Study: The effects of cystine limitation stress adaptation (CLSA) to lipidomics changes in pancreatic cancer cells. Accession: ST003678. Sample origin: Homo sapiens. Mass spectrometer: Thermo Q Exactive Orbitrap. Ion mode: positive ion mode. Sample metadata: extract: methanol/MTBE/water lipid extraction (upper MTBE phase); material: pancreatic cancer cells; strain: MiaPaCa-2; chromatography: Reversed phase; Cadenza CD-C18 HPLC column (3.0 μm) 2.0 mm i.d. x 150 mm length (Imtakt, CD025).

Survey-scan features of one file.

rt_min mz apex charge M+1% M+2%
29.00 920.9005 4.4e7 1 69 -
29.00 892.8326 3.4e7 1 60 -
29.00 906.8851 2.3e7 1 63 -
29.00 984.8946 2.0e7 1 63 -
29.00 878.8536 1.8e7 - - -
29.00 772.6969 1.2e7 - - -
29.00 892.8707 1.1e7 1 66 -
29.00 940.8689 7.9e6 1 72 -
29.00 726.7117 6.5e6 - - -
29.04 932.8640 1.2e8 1 66 25
29.04 1016.9578 3.3e7 1 67 24
29.04 974.9093 1.5e7 1 65 -
29.04 1002.9418 1.3e7 1 78 -
29.04 1042.9734 1.1e7 1 76 -
29.04 876.8384 9.2e6 1 62 -
29.04 914.8540 7.9e6 1 72 -
29.04 989.9266 7.3e6 - - -
29.04 1010.9098 6.5e6 1 73 -
29.08 810.7912 8.0e7 1 59 17
29.08 894.8847 4.4e7 1 61 19
29.08 880.8687 2.3e7 1 52 -
29.08 866.8166 1.2e7 1 49 16
29.08 682.6497 9.3e6 1 49 25
29.08 866.8540 9.3e6 1 70 -
29.13 906.8485 1.5e8 1 64 22
29.13 990.9421 5.5e7 1 72 23
29.13 948.8932 2.4e7 1 68 -
29.13 976.9250 2.3e7 1 66 30
29.13 850.8224 1.7e7 1 60 -
29.13 972.8936 1.2e7 1 58 -
29.17 946.8786 2.1e7 1 76 -
29.17 144.1748 8.7e6 - - -
29.17 153.1387 6.3e6 - - -
29.21 890.8537 2.6e7 1 63 -
29.21 974.9479 1.3e7 1 64 -
29.21 916.8689 8.0e6 1 59 -
29.21 951.9119 7.7e6 1 35 -
29.26 880.8329 6.3e7 1 58 17
29.26 696.6655 2.8e7 1 55 -
29.26 964.9263 2.7e7 1 68 28
29.26 1012.9254 2.0e7 1 71 29
29.26 1376.3010 1.7e7 - - -
29.26 722.6813 1.3e7 1 62 -
29.26 922.8767 1.2e7 1 51 25
29.26 780.7592 9.0e6 1 73 -
29.26 1056.9889 8.5e6 1 68 -
29.26 920.8629 8.1e6 1 79 -
29.26 1028.9569 8.0e6 1 76 -
29.26 1097.0210 7.2e6 1 72 -
29.30 864.8381 8.4e7 1 56 18
29.30 986.9108 6.2e7 1 70 26
29.30 774.7124 4.2e7 1 59 19
29.30 948.9320 4.0e7 1 68 20
29.30 934.9164 2.0e7 1 66 21
29.30 1071.0049 1.9e7 1 79 30
29.30 748.6968 1.4e7 1 63 -
29.33 960.8953 9.5e7 1 65 24
29.33 1044.9893 3.8e7 1 71 26
29.33 1030.9729 1.9e7 1 59 -
29.33 1002.9403 1.3e7 1 75 -
29.37 369.3516 2.4e7 1 26 -
29.37 1323.2661 1.6e7 - - -
29.41 934.8797 6.1e7 1 70 26
29.41 838.8225 5.3e7 1 58 17
29.41 922.9165 3.3e7 1 65 24
29.41 1018.9734 2.8e7 1 68 28
29.41 908.9009 1.5e7 1 61 26
29.41 1000.9255 1.2e7 1 80 -
29.41 1004.9554 1.2e7 1 72 30
29.41 880.8694 1.1e7 1 55 -
29.41 894.8854 8.1e6 1 64 -
29.45 974.9103 2.8e7 1 70 -
29.45 878.8538 7.7e6 1 59 -
29.49 918.8854 1.7e7 1 68 -
29.49 944.9011 1.1e7 1 65 -
29.49 1002.9796 1.0e7 1 72 -
29.49 1028.9960 6.1e6 1 75 -
29.54 1014.9420 6.6e7 1 72 -
29.54 1099.0364 2.7e7 1 82 37
29.54 948.8940 1.6e7 1 59 28
29.54 1085.0208 1.3e7 1 79 -
29.54 1040.9549 6.5e6 1 81 -
29.58 892.8695 2.2e7 1 65 -
29.58 976.9635 1.5e7 1 54 -
29.58 908.8637 1.1e7 1 67 21
29.58 962.9486 7.9e6 1 55 -
29.58 992.9580 7.4e6 1 66 29
29.61 988.9268 1.1e8 1 71 28
29.61 1073.0208 5.4e7 1 84 30
29.61 1059.0048 2.6e7 1 73 -
29.61 1030.9729 1.8e7 1 74 -
29.61 750.7126 1.7e7 1 66 17
29.66 776.7282 2.1e7 1 62 15
29.66 724.6970 1.6e7 1 56 19
29.66 369.3515 1.1e7 1 29 -
29.66 808.7906 6.3e6 1 55 -
29.70 962.9113 9.0e7 1 71 24
29.70 1047.0051 5.3e7 1 73 29
29.70 1032.9879 2.4e7 1 74 28
29.70 1004.9552 1.6e7 1 64 -
29.74 1002.9407 1.8e7 1 77 -
29.74 866.8541 1.3e7 1 67 -
29.74 950.9484 1.1e7 1 68 -
29.74 972.9326 6.4e6 1 68 -
29.78 946.9170 2.6e7 1 68 24
29.78 1031.0117 1.8e7 1 70 -
29.78 1016.9962 8.2e6 1 76 -
29.82 1042.9719 8.6e6 1 81 -
29.86 1004.9950 1.8e7 1 70 -
29.86 936.8952 1.7e7 1 64 22
29.86 1020.9890 1.4e7 1 67 28
29.86 976.9247 1.2e7 1 76 -
29.86 990.9796 7.4e6 1 75 -
29.90 1016.9576 4.7e7 1 73 28
29.90 1101.0522 2.8e7 1 84 31
29.90 920.9011 2.1e7 1 70 24
29.90 1087.0363 1.3e7 1 76 28
29.98 778.7439 3.6e7 1 57 16
29.98 862.8380 7.1e6 1 81 21
30.01 990.9423 4.5e7 1 74 27
30.01 1075.0366 3.5e7 1 80 32
30.01 369.3516 2.2e7 1 28 5
30.01 1061.0199 1.7e7 1 84 29
30.01 1032.9875 6.9e6 1 81 -
30.05 752.7282 3.9e7 1 60 15
30.05 836.8222 1.5e7 1 61 24
30.05 822.8063 6.7e6 1 63 19
30.08 974.9486 7.8e6 1 79 -
30.08 1059.0431 6.1e6 1 75 -
30.12 964.9267 2.4e7 1 62 26
30.12 1049.0210 1.7e7 1 68 28
30.12 1035.0021 7.3e6 1 70 27
30.20 766.7439 1.6e7 1 61 18
30.20 948.9326 1.3e7 1 68 26
30.20 1033.0266 1.1e7 1 76 -
30.32 1018.9728 1.2e7 1 72 -
30.32 1103.0681 7.3e6 1 81 37
30.36 806.7753 7.8e6 1 62 -
30.40 780.7595 5.9e7 1 58 18
30.40 369.3516 2.5e7 1 30 5
30.40 864.8534 2.4e7 1 63 19
30.40 850.8376 1.1e7 1 62 24
30.59 794.7753 1.2e7 1 62 21
30.82 808.7910 1.6e7 1 63 22
30.82 153.1387 8.4e6 - - -
31.02 782.7751 8.6e6 1 58 20
31.09 170.1541 6.6e6 - - -
31.51 144.1748 1.6e7 1 1 -
